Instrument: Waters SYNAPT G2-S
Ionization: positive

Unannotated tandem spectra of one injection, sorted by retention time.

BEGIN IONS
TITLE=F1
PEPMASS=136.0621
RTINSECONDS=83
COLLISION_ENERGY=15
64.985 115
65.014 131
73.072 304
92.023 140
113.057 131
119.034 596
119.039 111
124.106 205
136.061 999
136.066 766
END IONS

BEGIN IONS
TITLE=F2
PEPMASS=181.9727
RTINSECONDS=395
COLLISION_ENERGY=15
50.221 405
50.570 740
55.518 294
57.324 999
84.137 881
87.708 643
91.194 470
96.500 372
97.066 310
100.108 431
107.171 783
116.170 705
122.414 392
134.213 705
139.802 372
152.682 274
END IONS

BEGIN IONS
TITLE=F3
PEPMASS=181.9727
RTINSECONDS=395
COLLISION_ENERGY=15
64.945 108
132.995 160
149.962 999
153.975 155
END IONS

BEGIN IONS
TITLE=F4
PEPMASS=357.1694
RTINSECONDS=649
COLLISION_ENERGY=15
65.936 197
93.997 232
94.066 616
104.901 232
110.150 244
137.044 232
150.955 196
152.068 186
154.192 418
157.150 279
180.037 256
180.203 221
191.864 207
193.037 290
212.930 209
227.288 267
232.927 743
234.195 209
239.117 302
264.804 267
286.865 372
297.841 418
305.176 999
306.216 232
323.249 267
337.026 232
350.272 302
350.843 197
END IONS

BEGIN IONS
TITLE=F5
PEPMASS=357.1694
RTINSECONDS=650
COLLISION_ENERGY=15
78.952 490
112.025 624
116.891 500
122.982 500
125.921 489
170.072 593
184.078 593
186.901 999
206.040 593
211.123 437
238.872 687
238.901 437
245.865 531
266.110 687
317.894 624
338.213 500
340.224 468
END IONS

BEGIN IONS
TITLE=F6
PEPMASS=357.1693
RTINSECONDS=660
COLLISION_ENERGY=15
74.034 999
98.934 277
102.935 256
118.148 584
133.161 292
161.133 246
164.872 353
173.039 522
192.148 430
194.872 261
202.951 692
216.213 476
222.170 369
225.877 415
229.004 292
231.219 277
241.185 246
256.197 400
262.241 246
270.769 246
282.871 307
287.354 676
296.957 292
312.191 261
314.265 323
316.187 277
343.944 400
350.011 415
END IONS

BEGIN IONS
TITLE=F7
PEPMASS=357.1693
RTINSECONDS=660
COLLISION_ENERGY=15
135.923 241
136.113 143
156.029 205
174.076 125
217.762 205
219.128 170
223.234 303
238.929 223
239.135 241
263.120 277
270.334 285
278.695 196
294.209 999
302.182 134
308.089 232
318.183 134
END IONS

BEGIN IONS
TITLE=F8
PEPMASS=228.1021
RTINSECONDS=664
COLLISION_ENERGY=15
51.985 136
86.923 111
86.954 61
90.889 82
98.078 62
104.049 82
138.117 82
140.063 78
141.067 148
157.080 62
157.088 115
163.001 82
167.076 173
168.059 251
172.919 58
174.996 124
175.108 62
182.830 82
192.014 62
194.952 66
206.106 115
228.103 999
END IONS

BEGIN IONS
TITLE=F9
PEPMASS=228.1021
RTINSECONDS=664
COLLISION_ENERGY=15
65.039 189
80.052 294
104.048 473
110.039 326
125.060 179
134.859 200
139.057 158
140.049 147
143.051 294
151.061 736
156.083 158
170.058 218
189.775 326
213.047 315
228.103 999
END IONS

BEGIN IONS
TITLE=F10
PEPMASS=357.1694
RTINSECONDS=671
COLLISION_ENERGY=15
78.889 649
122.093 350
125.919 266
173.167 350
179.134 999
201.934 383
203.931 300
231.910 533
251.769 416
261.252 400
263.194 266
280.301 666
286.277 300
306.921 300
318.140 549
330.684 266
338.936 283
348.879 233
351.782 649
END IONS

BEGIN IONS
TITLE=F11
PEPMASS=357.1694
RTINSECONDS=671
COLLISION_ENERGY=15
74.096 550
112.071 754
169.060 673
173.049 303
173.104 469
193.018 387
195.032 326
198.044 347
280.968 999
285.198 387
313.284 306
339.188 326
341.234 326
END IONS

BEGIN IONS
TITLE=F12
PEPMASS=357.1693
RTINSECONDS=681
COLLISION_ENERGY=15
61.926 315
74.980 107
95.088 268
108.872 153
113.914 101
171.051 113
184.109 261
185.062 101
197.028 148
209.767 999
209.860 362
211.008 101
235.963 141
238.903 201
240.982 161
244.910 121
250.737 241
260.916 148
261.242 101
290.006 107
304.241 101
310.017 161
324.864 148
325.690 101
326.288 127
333.018 302
333.793 101
353.842 161
END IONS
